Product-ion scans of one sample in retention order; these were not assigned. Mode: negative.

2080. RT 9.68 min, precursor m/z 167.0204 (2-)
69.0084 = 3 / 96.0194 = 5 / 97.0033 = 1 / 124.0145 = 23 / 142.0249 = 1 / 167.0206 = 100

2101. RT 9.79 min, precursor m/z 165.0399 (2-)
57.0334 = 1 / 59.0127 = 7 / 71.0127 = 2 / 72.9920 = 4 / 75.0077 = 47 / 87.0076 = 3 / 101.0232 = 2 / 121.0288 = 1 / 121.0648 = 3 / 129.0185 = 4 / 133.9486 = 1 / 147.0294 = 14 / 149.0091 = 3 / 165.0401 = 100

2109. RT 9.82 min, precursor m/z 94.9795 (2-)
76.9691 = 100 / 94.9797 = 42

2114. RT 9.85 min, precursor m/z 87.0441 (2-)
69.9591 = 2 / 70.0386 = 2 / 70.1234 = 3 / 70.1458 = 4 / 70.6991 = 3 / 70.7077 = 3 / 73.1387 = 3 / 73.1623 = 4 / 73.1665 = 3 / 73.1875 = 3 / 76.2994 = 3 / 76.3521 = 3 / 76.3775 = 4 / 76.4336 = 3 / 77.9443 = 3 / 79.7820 = 3 / 79.8092 = 3 / 83.4491 = 3 / 83.4726 = 3 / 83.4778 = 5 / 83.4829 = 3 / 87.0441 = 100 / 91.5944 = 3

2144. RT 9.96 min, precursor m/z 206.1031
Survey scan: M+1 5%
60.9921 = 100 / 85.0285 = 9 / 114.0549 = 5 / 144.1019 = 10

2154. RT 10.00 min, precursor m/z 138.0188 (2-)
66.0340 = 10 / 94.0289 = 100 / 138.0188 = 28

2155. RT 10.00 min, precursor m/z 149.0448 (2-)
57.0334 = 9 / 58.9414 = 5 / 59.0128 = 100 / 61.6377 = 4 / 64.4202 = 5 / 65.7364 = 5 / 67.6815 = 6 / 69.7713 = 4 / 71.0127 = 5 / 75.9947 = 6 / 77.9497 = 7 / 79.2320 = 5 / 79.3801 = 5 / 79.8662 = 6 / 82.8967 = 5 / 82.9412 = 5 / 82.9613 = 7 / 82.9662 = 6 / 82.9924 = 5 / 82.9977 = 6 / 83.0127 = 22 / 86.3692 = 7 / 87.0438 = 7 / 89.0228 = 8 / 90.5425 = 6 / 91.0563 = 6 / 95.5405 = 5 / 96.2292 = 6 / 101.0233 = 33 / 107.8881 = 8 / 121.7932 = 5 / 131.0349 = 6 / 134.0620 = 5 / 149.0453 = 42 / 156.3657 = 7 / 159.0786 = 5

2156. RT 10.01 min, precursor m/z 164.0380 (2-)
60.9739 = 5 / 63.9614 = 44 / 67.3657 = 3 / 70.6995 = 2 / 72.0076 = 13 / 72.7285 = 3 / 75.8789 = 3 / 76.9693 = 38 / 79.9563 = 42 / 80.9640 = 3 / 82.7940 = 3 / 82.8485 = 3 / 82.9889 = 4 / 83.0469 = 3 / 86.1732 = 3 / 95.5724 = 3 / 100.0394 = 65 / 100.5521 = 3 / 147.0439 = 17 / 149.0144 = 6 / 156.2475 = 3 / 164.0382 = 100

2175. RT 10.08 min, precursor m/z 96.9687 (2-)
60.9921 = 70 / 67.3886 = 8 / 67.4800 = 6 / 68.8753 = 6 / 70.3211 = 6 / 70.6976 = 5 / 73.2418 = 7 / 73.2458 = 9 / 73.2715 = 6 / 73.2908 = 7 / 73.2956 = 7 / 73.3496 = 6 / 73.3695 = 6 / 73.6087 = 5 / 76.4629 = 9 / 76.4903 = 9 / 76.9688 = 31 / 77.7799 = 6 / 78.9580 = 52 / 78.9657 = 100 / 83.6583 = 6 / 83.7164 = 6 / 91.8280 = 6 / 107.8795 = 7 / 110.0583 = 6

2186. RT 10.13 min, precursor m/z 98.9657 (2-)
58.9357 = 16 / 60.9918 = 100 / 68.4829 = 13 / 70.4830 = 16 / 70.6962 = 15 / 73.3756 = 21 / 73.4865 = 18 / 73.5154 = 21 / 76.5004 = 15 / 76.7168 = 17 / 76.7475 = 17 / 77.9427 = 17 / 78.9647 = 24 / 82.8790 = 13 / 83.5776 = 14 / 83.8565 = 15 / 83.8860 = 20 / 86.3624 = 16 / 96.2248 = 17 / 96.5808 = 17 / 102.4624 = 14 / 118.3250 = 13

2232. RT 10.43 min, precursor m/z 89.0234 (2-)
51.1997 = 1 / 59.0125 = 1 / 62.0979 = 1 / 69.9743 = 1 / 70.1269 = 1 / 70.1888 = 1 / 71.0128 = 2 / 72.9929 = 1 / 72.9972 = 1 / 73.1168 = 1 / 73.1375 = 1 / 73.1659 = 1 / 76.1876 = 1 / 76.3281 = 1 / 76.3507 = 1 / 76.3557 = 2 / 76.3805 = 1 / 79.7859 = 2 / 83.4018 = 1 / 83.4266 = 1 / 83.4528 = 1 / 87.0078 = 1 / 89.0235 = 100 / 96.2399 = 2 / 107.8938 = 1

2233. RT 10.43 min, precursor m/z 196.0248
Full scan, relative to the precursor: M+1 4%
108.0446 = 91 / 152.0347 = 100 / 196.0251 = 39

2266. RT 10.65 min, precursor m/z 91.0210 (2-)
59.0123 = 3 / 59.9662 = 10 / 74.9898 = 100 / 75.9612 = 6 / 91.0212 = 16 / 93.0004 = 68

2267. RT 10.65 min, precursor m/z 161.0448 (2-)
71.0126 = 4 / 71.0491 = 24 / 73.0285 = 8 / 85.0281 = 2 / 87.0078 = 71 / 89.0233 = 3 / 99.0442 = 21 / 115.0390 = 5 / 117.0548 = 1 / 143.0340 = 5 / 156.1976 = 1 / 161.0450 = 100

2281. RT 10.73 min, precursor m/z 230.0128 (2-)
73.0106 = 6 / 82.0286 = 3 / 96.0444 = 9 / 108.0444 = 9 / 114.0010 = 35 / 114.0551 = 3 / 142.0325 = 69 / 186.0228 = 39 / 230.0130 = 100

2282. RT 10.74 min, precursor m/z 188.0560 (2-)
70.5286 = 2 / 70.6929 = 3 / 71.0127 = 8 / 72.0445 = 74 / 73.0285 = 41 / 73.4370 = 2 / 73.4628 = 3 / 73.5594 = 2 / 73.5640 = 3 / 76.1068 = 2 / 76.6958 = 3 / 76.7188 = 3 / 76.7327 = 3 / 76.7555 = 3 / 76.7944 = 2 / 76.8839 = 2 / 77.8401 = 2 / 83.8530 = 2 / 86.3577 = 3 / 87.8564 = 3 / 87.8868 = 2 / 88.0394 = 96 / 96.2226 = 3 / 96.9917 = 5 / 101.6061 = 3 / 114.0190 = 32 / 115.0028 = 27 / 126.0552 = 11 / 132.7584 = 2 / 133.9407 = 3 / 133.9510 = 3 / 144.0660 = 79 / 156.2297 = 4 / 156.2431 = 4 / 170.0451 = 21 / 188.0561 = 100

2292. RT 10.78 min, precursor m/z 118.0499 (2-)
58.9402 = 3 / 64.4190 = 3 / 67.5629 = 2 / 70.2086 = 2 / 72.0081 = 67 / 74.0237 = 100 / 76.4634 = 3 / 76.4735 = 3 / 76.4844 = 2 / 76.6478 = 2 / 83.5989 = 2 / 83.6054 = 2 / 91.8232 = 2 / 96.2290 = 3 / 106.3606 = 2 / 118.0500 = 44 / 120.4937 = 2 / 121.7925 = 2 / 133.9836 = 3

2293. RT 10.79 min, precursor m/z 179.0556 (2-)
51.7429 = 2 / 59.0128 = 100 / 70.4523 = 2 / 71.0128 = 73 / 72.9919 = 4 / 73.3513 = 3 / 76.5700 = 2 / 76.6343 = 4 / 76.6778 = 2 / 77.9451 = 2 / 83.7609 = 3 / 85.0283 = 4 / 86.3621 = 2 / 87.7304 = 2 / 89.0234 = 44 / 101.0235 = 14 / 107.8770 = 3 / 108.6437 = 2 / 111.6512 = 2 / 113.0230 = 11 / 118.4634 = 2 / 119.0339 = 4 / 132.4128 = 2 / 133.8871 = 3 / 156.1693 = 3 / 179.0549 = 4 / 184.5076 = 3

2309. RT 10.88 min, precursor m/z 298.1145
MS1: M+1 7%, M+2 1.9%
72.0080 = 8 / 74.0237 = 10 / 118.0501 = 100

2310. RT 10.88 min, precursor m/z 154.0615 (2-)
50.6357 = 1 / 54.1317 = 1 / 57.5524 = 1 / 66.0338 = 1 / 67.0290 = 4 / 70.7034 = 1 / 72.0080 = 5 / 73.5654 = 1 / 77.8507 = 1 / 79.6596 = 1 / 80.0369 = 6 / 81.0448 = 6 / 82.1273 = 1 / 83.0698 = 1 / 83.1956 = 1 / 83.3659 = 1 / 83.5854 = 1 / 86.3746 = 1 / 93.0448 = 29 / 107.8908 = 1 / 108.0556 = 3 / 109.0397 = 1 / 110.0234 = 1 / 110.0715 = 8 / 136.0508 = 5 / 137.0348 = 21 / 154.0616 = 100 / 168.0285 = 1 / 169.9430 = 1

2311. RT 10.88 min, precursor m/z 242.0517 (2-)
61.9873 = 100 / 145.0976 = 4 / 154.0611 = 3 / 156.1858 = 3

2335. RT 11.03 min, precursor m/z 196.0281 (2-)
79.9563 = 80 / 106.9797 = 4 / 108.9955 = 13 / 124.0066 = 79 / 152.0381 = 20 / 196.0284 = 100

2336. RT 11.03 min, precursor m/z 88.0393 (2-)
52.1594 = 1 / 54.1267 = 1 / 58.9361 = 1 / 60.7400 = 1 / 63.2163 = 1 / 64.8079 = 1 / 67.5442 = 1 / 70.3216 = 1 / 70.3265 = 1 / 70.3662 = 1 / 70.4137 = 1 / 73.3446 = 1 / 73.3490 = 2 / 73.3535 = 2 / 73.4140 = 1 / 76.5062 = 2 / 76.5706 = 2 / 76.5757 = 3 / 76.6446 = 2 / 80.0147 = 2 / 80.0627 = 1 / 80.1017 = 1 / 83.6908 = 2 / 83.6965 = 1 / 83.8041 = 1 / 88.0394 = 100 / 101.5708 = 1 / 107.8799 = 2

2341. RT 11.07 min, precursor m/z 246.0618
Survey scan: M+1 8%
87.0078 = 64 / 112.0390 = 6 / 114.0551 = 28 / 158.0454 = 100 / 184.0615 = 10 / 228.0517 = 15 / 246.0624 = 59

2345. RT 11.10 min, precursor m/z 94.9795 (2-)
76.9690 = 100 / 94.9796 = 42

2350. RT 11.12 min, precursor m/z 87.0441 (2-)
64.4166 = 4 / 67.6870 = 4 / 70.2646 = 3 / 70.3387 = 5 / 70.4645 = 4 / 70.6969 = 3 / 73.3612 = 3 / 73.4722 = 4 / 73.6358 = 3 / 77.9421 = 4 / 83.7281 = 4 / 87.0442 = 100 / 88.7577 = 4 / 101.6593 = 4

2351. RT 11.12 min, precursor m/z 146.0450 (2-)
54.1283 = 2 / 70.6971 = 3 / 73.5046 = 2 / 73.5334 = 3 / 76.6847 = 2 / 76.7119 = 3 / 76.7882 = 3 / 76.8819 = 2 / 77.8162 = 2 / 80.1583 = 2 / 80.2147 = 3 / 84.0070 = 2 / 85.0285 = 100 / 87.8728 = 2 / 89.6661 = 2 / 102.0545 = 8 / 107.8827 = 3 / 118.5362 = 2 / 125.3055 = 3 / 133.9461 = 3 / 146.0450 = 19 / 156.2312 = 3 / 161.7286 = 2

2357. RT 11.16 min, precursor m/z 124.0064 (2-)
79.9563 = 73 / 124.0066 = 100

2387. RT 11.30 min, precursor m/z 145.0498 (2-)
81.0336 = 18 / 83.0492 = 100 / 83.4023 = 3 / 83.5721 = 2 / 91.8470 = 2 / 101.0599 = 85 / 107.8835 = 3 / 114.8293 = 2 / 115.7154 = 2 / 125.0338 = 2 / 127.0401 = 4 / 127.0503 = 16 / 128.0337 = 12 / 134.3655 = 3 / 145.0494 = 67

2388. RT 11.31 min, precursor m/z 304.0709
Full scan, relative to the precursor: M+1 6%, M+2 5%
79.9564 = 27 / 124.0066 = 100

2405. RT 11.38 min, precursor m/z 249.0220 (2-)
79.9563 = 25 / 124.0066 = 100

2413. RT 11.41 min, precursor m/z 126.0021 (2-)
81.9522 = 76 / 81.9603 = 10 / 108.9758 = 2 / 126.0023 = 100

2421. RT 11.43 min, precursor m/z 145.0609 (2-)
58.0285 = 3 / 64.4195 = 2 / 72.0077 = 2 / 74.0234 = 8 / 77.9466 = 2 / 81.0335 = 17 / 82.0287 = 3 / 83.0492 = 92 / 84.0444 = 14 / 87.0245 = 2 / 91.1589 = 2 / 96.2301 = 2 / 97.0391 = 2 / 101.0598 = 83 / 109.0397 = 16 / 125.0345 = 11 / 127.0504 = 78 / 128.0346 = 31 / 138.5745 = 2 / 145.0609 = 100 / 156.5706 = 2

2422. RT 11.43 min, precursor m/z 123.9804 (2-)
79.9564 = 100 / 106.9799 = 2

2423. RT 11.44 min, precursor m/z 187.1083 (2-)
58.0287 = 3 / 124.0066 = 2 / 143.1185 = 11 / 145.0976 = 100 / 187.1087 = 46

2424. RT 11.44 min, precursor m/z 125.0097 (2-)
79.9564 = 94 / 80.9557 = 29 / 80.9604 = 4 / 125.0107 = 100

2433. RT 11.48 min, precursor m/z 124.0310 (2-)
79.9564 = 100

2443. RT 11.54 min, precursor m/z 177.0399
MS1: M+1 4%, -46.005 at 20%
75.0078 = 97 / 85.0281 = 3 / 87.0078 = 29 / 89.0235 = 46 / 101.0237 = 9 / 105.0177 = 3 / 115.0389 = 10 / 119.0334 = 9 / 159.0294 = 20 / 177.0402 = 100

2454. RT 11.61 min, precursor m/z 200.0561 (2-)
70.0290 = 9 / 110.0600 = 4 / 112.0758 = 8 / 138.0556 = 9 / 156.0661 = 100 / 182.0457 = 14 / 184.4866 = 2 / 200.0564 = 82

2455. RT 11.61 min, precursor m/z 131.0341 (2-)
79.3957 = 2 / 83.1271 = 2 / 87.0442 = 100 / 113.0231 = 7 / 113.0346 = 8 / 114.0186 = 8 / 131.0342 = 40

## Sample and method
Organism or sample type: Homo sapiens
MS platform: Thermo Q Exactive HF hybrid Orbitrap
Material: feces
Clinical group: not peanut allergic (tolerant)
Time: infancy
This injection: allergic infant: Tolerant infant; chromatography: HILIC; SeQuant ZIC-pHILIC (150 x 2.1 mm,5um)
Data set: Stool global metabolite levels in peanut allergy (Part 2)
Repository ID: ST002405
